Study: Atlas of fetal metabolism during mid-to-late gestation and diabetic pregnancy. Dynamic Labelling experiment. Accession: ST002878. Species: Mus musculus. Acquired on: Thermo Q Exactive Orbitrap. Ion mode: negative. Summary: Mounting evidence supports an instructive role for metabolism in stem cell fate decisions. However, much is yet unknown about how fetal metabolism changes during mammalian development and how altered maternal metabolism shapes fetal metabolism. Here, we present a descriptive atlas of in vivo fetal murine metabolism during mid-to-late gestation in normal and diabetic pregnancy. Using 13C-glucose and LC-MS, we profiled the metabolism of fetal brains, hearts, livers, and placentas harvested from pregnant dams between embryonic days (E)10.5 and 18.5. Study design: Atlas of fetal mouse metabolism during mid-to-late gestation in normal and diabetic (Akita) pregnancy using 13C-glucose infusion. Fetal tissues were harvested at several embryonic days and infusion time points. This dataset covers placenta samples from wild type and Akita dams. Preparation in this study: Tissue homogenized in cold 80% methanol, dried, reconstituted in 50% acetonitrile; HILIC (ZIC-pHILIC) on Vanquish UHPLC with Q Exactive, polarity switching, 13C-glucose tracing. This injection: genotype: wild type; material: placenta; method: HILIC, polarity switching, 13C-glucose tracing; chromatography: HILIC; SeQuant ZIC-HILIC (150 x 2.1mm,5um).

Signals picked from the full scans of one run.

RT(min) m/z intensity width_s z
19.91 210.0797 8.1e3 23 -
19.96 414.8440 8.1e4 326 -
19.96 536.7822 9.5e3 142 -
20.01 436.8256 5.5e4 350 -
20.01 358.8793 9.8e3 36 -
20.01 567.8388 9.1e3 26 -
20.01 195.0500 9.1e3 39 -
20.01 292.9030 8.4e3 16 -
20.01 174.9610 7.9e3 46 -
20.07 366.8502 1.4e4 277 -
20.07 358.8910 1.1e4 263 -
20.07 259.9200 1.1e4 50 -
20.07 221.0810 7.6e3 36 -
20.12 352.8408 1.9e4 320 -
20.12 295.9107 1.4e4 307 -
20.12 108.0204 1.3e4 125 -
20.12 192.0220 8.5e3 23 -
20.12 484.8785 8.3e3 26 -
20.12 463.8363 7.3e3 33 -
20.18 120.0554 1.2e4 79 -
20.18 518.8174 1.0e4 168 -
20.18 108.0441 9.8e3 69 -
20.18 125.0595 8.9e3 86 -
20.18 444.0236 7.8e3 50 -
20.23 292.8743 1.5e4 338 -
20.23 84.0077 9.1e3 145 -
20.23 163.1116 7.6e3 43 -
20.28 220.9476 1.3e4 317 -
20.28 279.9060 8.5e3 66 -
20.28 449.8696 7.7e3 43 -
20.34 124.0503 1.0e4 33 -
20.34 380.8737 1.0e4 92 -
20.40 514.8159 1.4e4 280 -
20.40 197.0921 8.8e3 53 -
20.45 386.8466 1.3e4 267 -
20.45 256.9228 1.0e4 155 -
20.57 343.8699 1.1e4 37 -
20.57 244.8741 9.1e3 43 -
20.57 210.0795 8.7e3 20 -
20.57 277.8998 7.9e3 53 -
20.62 234.9439 8.5e4 385 -
20.62 337.8663 2.6e4 347 -
20.62 216.9336 2.4e4 378 -
20.62 294.9227 2.4e4 243 -
20.62 448.8362 9.7e3 43 -
20.62 596.7636 9.3e3 53 -
20.62 120.0442 7.7e3 33 -
20.62 280.9149 7.5e3 50 -
20.68 347.8578 1.2e4 148 -
20.68 171.0763 6.8e3 37 -
20.73 134.9842 4.8e4 371 -
20.73 343.8955 1.0e4 33 -
20.73 340.9082 9.6e3 46 -
20.73 236.1240 7.2e3 23 -
20.79 176.9405 9.5e4 344 -
20.79 196.9480 8.7e3 23 -
20.79 235.1331 8.3e3 112 -
20.84 377.8407 1.5e4 222 -
20.84 184.1079 7.5e3 43 -
20.90 116.0785 8.4e3 175 -
20.90 536.7972 8.3e3 40 -
20.90 94.9949 7.2e3 33 -
20.95 314.9099 7.3e3 33 -
21.01 310.8847 1.5e4 371 -
21.01 259.9200 8.4e3 39 -
21.06 652.7589 1.5e4 280 -
21.06 333.8952 8.8e3 95 -
21.06 386.1811 8.7e3 23 -
21.06 380.8613 8.4e3 66 -
21.06 138.9091 8.1e3 39 -
21.11 392.8748 2.8e4 240 -
21.11 136.9475 2.1e4 409 -
21.11 166.0473 1.1e4 132 -
21.11 221.0810 7.0e3 39 -
21.11 116.9237 6.9e3 29 -
21.17 630.7767 2.1e4 247 -
21.17 198.9656 2.0e4 295 -
21.17 570.8096 1.1e4 178 -
21.17 548.8285 1.0e4 118 -
21.22 332.8957 5.7e4 310 -
21.22 97.0281 8.6e3 121 -
21.22 220.8862 7.5e3 33 -
21.28 488.8620 3.8e4 240 -
21.28 662.8271 1.4e4 184 -
21.28 492.8607 1.1e4 46 -
21.33 315.8845 5.0e4 323 -
21.33 270.8929 2.9e4 220 -
21.33 276.9429 1.6e4 272 -
21.33 122.0315 9.2e3 257 -
21.33 297.9163 7.7e3 13 -
21.39 251.9465 5.6e4 260 -
21.39 310.9137 5.5e4 309 -
21.39 448.8698 4.8e4 190 1
21.39 566.8390 3.9e4 243 1
21.39 155.9581 2.7e4 263 -
21.39 330.8588 2.6e4 223 -
21.39 111.0074 2.5e4 240 -
21.39 354.9023 2.3e4 273 -
21.39 370.8509 2.3e4 266 -
21.39 116.9314 1.1e4 43 -
21.39 133.0129 1.1e4 331 -
21.39 380.8736 8.7e3 92 -
21.39 411.0883 8.4e3 26 -
21.39 150.0005 8.2e3 33 -
21.39 493.8335 8.0e3 49 -
21.39 196.9274 7.5e3 33 -
21.44 232.9362 1.6e5 273 -
21.44 191.0186 1.0e5 125 1
21.44 296.8743 3.5e4 313 -
21.44 410.8848 2.9e4 220 -
21.44 332.9080 2.8e4 243 -
21.44 162.9561 2.0e4 26 -
21.44 484.8783 1.9e4 49 -
21.44 214.9379 1.5e4 204 -
21.44 412.8612 1.4e4 181 -
21.44 274.9177 1.2e4 125 -
21.44 312.9027 1.2e4 260 -
21.44 94.0077 1.1e4 171 -
21.44 311.9132 9.9e3 168 -
21.50 255.9179 4.2e4 313 -
21.50 430.8588 2.6e4 131 -
21.50 147.0287 1.1e4 392 -
21.50 181.0607 9.2e3 105 -
21.50 215.0549 9.1e3 52 -
21.50 153.0908 7.9e3 59 -
21.50 280.9148 7.4e3 43 -
21.55 334.8843 1.4e4 181 -
21.55 96.9959 1.3e4 217 -
21.55 198.9485 1.1e4 181 -
21.55 508.8358 7.8e3 17 -
21.60 631.7770 8.1e3 33 -
21.66 118.0076 1.0e5 388 -
21.66 470.8519 2.2e4 197 -
21.66 233.9357 1.7e4 280 -
21.66 134.8933 1.7e4 111 -
21.66 436.8683 1.5e4 292 -
21.66 125.0231 8.1e3 99 -
21.72 120.9709 2.4e5 324 -
21.72 173.9687 1.6e4 283 -
21.72 94.9823 1.2e4 76 -
21.77 316.8818 3.4e4 299 -
21.77 388.0288 1.6e4 276 -
21.77 125.0594 1.0e4 131 -
21.77 80.0104 7.7e3 46 -
21.82 414.8568 2.4e4 253 -
21.82 469.9765 1.8e4 320 -
21.82 442.8306 8.2e3 36 -
21.82 434.8620 7.3e3 33 -
21.88 306.9208 9.6e3 46 -
21.88 336.8792 9.1e3 43 -
21.88 347.8580 8.9e3 59 -
21.94 194.9512 2.0e5 344 -
21.94 200.9562 4.4e4 388 -
21.94 194.9635 3.8e4 240 -
21.99 400.8664 1.2e4 56 -
21.99 76.9810 1.1e4 181 -
21.99 325.8930 1.0e4 53 -
22.04 155.0449 7.5e3 36 -
22.10 256.9151 2.9e4 326 -
22.10 94.9885 8.9e3 69 -
22.10 374.8767 8.8e3 42 -
22.10 483.9457 8.2e3 26 -
22.15 552.8000 2.3e4 263 -
22.15 436.8383 1.1e4 62 -
22.15 397.8368 1.1e4 66 -
22.15 496.8047 1.1e4 211 -
22.15 116.9314 9.3e3 23 -
22.15 340.9080 7.9e3 39 -
22.15 264.1597 7.8e3 16 -
22.21 212.9743 1.2e4 168 -
22.21 356.8649 1.0e4 49 -
22.21 272.9414 1.0e4 194 -
22.21 458.8506 9.1e3 46 -
22.26 234.9563 2.2e4 260 -
22.26 272.9291 1.4e4 310 -
22.32 252.9439 3.7e4 273 -
22.32 492.8337 3.5e4 263 -
22.32 288.0697 2.5e4 194 -
22.32 314.8971 1.4e4 220 -
22.32 354.8898 1.3e4 247 -
22.32 195.9507 1.3e4 273 -
22.32 120.9881 8.2e3 75 -
22.37 154.9709 1.0e5 194 -
22.37 276.9254 2.3e4 207 -
22.37 432.8257 9.2e3 23 -
22.37 116.9314 8.6e3 16 -
22.37 256.9228 7.6e3 23 -
22.43 447.9950 3.1e4 260 -
22.43 156.9552 1.2e4 49 -
22.43 250.9181 9.0e3 121 -
22.48 192.9146 1.2e4 227 -
22.48 197.0920 1.0e4 118 -
22.48 532.8515 7.1e3 13 -
22.54 292.9157 6.8e4 197 -
22.54 370.8925 4.3e4 187 -
22.54 352.8822 3.6e4 190 -
22.54 214.9257 2.9e4 276 -
22.54 110.0710 2.2e4 838 -
22.54 444.0236 1.2e4 121 -
22.54 474.8228 1.1e4 187 -
